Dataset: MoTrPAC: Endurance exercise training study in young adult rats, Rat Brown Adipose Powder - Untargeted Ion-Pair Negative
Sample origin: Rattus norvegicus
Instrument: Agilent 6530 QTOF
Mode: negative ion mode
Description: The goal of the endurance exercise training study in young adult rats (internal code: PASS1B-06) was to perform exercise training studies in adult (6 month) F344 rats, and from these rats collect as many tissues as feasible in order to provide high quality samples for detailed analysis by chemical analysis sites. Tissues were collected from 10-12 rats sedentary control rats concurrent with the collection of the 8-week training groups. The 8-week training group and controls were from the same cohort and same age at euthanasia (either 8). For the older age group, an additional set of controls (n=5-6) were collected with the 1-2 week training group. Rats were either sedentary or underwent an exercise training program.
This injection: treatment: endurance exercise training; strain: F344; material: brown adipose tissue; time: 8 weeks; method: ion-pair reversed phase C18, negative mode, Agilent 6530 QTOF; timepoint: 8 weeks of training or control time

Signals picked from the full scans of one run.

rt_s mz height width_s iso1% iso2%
19 59.015 2.0e4 8 - -
19 310.203 1.5e4 6 19 -
56 116.929 1.2e4 24 - -
61 201.026 3.7e4 3 - -
61 283.030 2.4e4 3 - -
61 143.992 1.5e4 3 - -
61 587.001 9.6e3 7 - -
61 669.007 9.2e3 7 - -
61 684.978 9.0e3 13 - -
64 500.991 1.8e5 5 14 -
64 764.981 4.1e4 8 20 -
64 667.001 3.7e4 8 - -
64 763.984 3.2e4 5 - -
65 598.971 1.8e5 5 16 26
65 778.956 1.3e5 5 19 35
65 1040.946 5.7e4 5 33 45
65 532.939 3.6e4 5 15 34
65 908.885 1.2e4 5 - -
66 141.021 3.6e5 5 6 1
66 680.976 1.8e5 5 19 26
66 418.986 1.5e5 5 12 16
66 321.006 1.3e5 5 10 9
66 696.950 1.2e5 8 19 33
66 860.961 1.1e5 5 22 35
66 516.966 1.1e5 5 14 24
66 614.945 9.3e4 5 15 31
66 942.966 7.8e4 5 27 42
66 794.930 7.7e4 5 21 40
66 876.935 7.5e4 5 24 45
66 958.941 7.0e4 7 27 44
66 59.016 5.9e4 9 - -
66 434.960 5.9e4 5 13 25
66 336.980 5.9e4 8 10 19
66 712.925 5.4e4 5 17 38
66 974.915 4.4e4 5 25 50
66 1056.921 4.2e4 5 32 53
66 156.995 4.1e4 5 - -
66 1122.951 3.9e4 5 39 46
66 892.910 3.9e4 5 22 48
66 239.001 3.5e4 5 - -
66 1138.925 3.5e4 5 37 54
66 810.904 2.4e4 5 21 58
66 1072.895 2.4e4 5 - -
66 630.920 2.2e4 5 24 44
66 1154.900 2.2e4 6 37 58
66 990.890 1.9e4 5 28 60
66 1025.974 1.9e4 5 - -
66 306.035 1.4e4 5 - -
66 728.899 1.4e4 5 - -
66 1074.896 1.3e4 4 - -
66 352.955 1.1e4 5 - -
66 1170.875 1.0e4 5 - -
66 450.934 9.5e3 5 - -
66 1088.871 8.5e3 4 - -
67 584.996 4.1e4 8 18 -
67 666.005 3.4e4 8 - -
67 502.991 3.1e4 8 17 -
67 405.012 2.1e4 5 - -
68 886.973 1.2e4 5 - -
68 640.959 8.9e3 6 - -
69 1050.960 9.0e3 5 - -
70 980.017 4.4e5 3 22 4
70 1037.932 3.5e4 3 34 -
70 955.973 1.7e4 3 - -
70 480.985 1.0e4 3 - -
70 127.002 9.5e3 3 - -
70 381.008 9.3e3 3 - -
71 217.003 2.4e4 5 - -
71 234.976 1.3e4 4 - -
71 299.006 1.1e4 4 - -
71 116.928 1.0e4 5 - -
73 220.119 5.2e4 4 - -
73 146.082 2.4e4 4 - -
74 145.062 5.0e4 4 - -
74 179.056 4.4e4 4 8 -
74 316.117 4.1e4 5 - -
74 214.049 2.2e4 3 - -
74 242.080 1.9e4 4 8 -
74 104.035 1.7e4 4 - -
74 239.078 1.7e4 4 11 -
74 285.113 1.7e4 3 - -
74 131.047 9.8e3 4 - -
74 477.222 9.2e3 4 - -
75 381.110 1.2e5 5 13 7
75 410.128 5.1e4 3 14 -
75 271.004 8.7e3 8 - -
76 631.138 5.8e4 5 - -
76 756.152 4.9e4 5 - -
76 506.124 2.3e4 5 - -
76 660.156 2.2e4 4 26 27
76 839.122 1.5e4 4 - -
76 589.093 1.4e4 5 18 18
76 964.136 1.4e4 4 30 40
76 910.186 1.3e4 4 - -
76 785.172 1.2e4 4 - -
76 883.164 1.2e4 4 27 -
76 714.107 1.1e4 4 17 -
76 1008.180 1.1e4 4 - -
76 1089.150 1.1e4 3 - -
76 633.137 1.0e4 5 - -
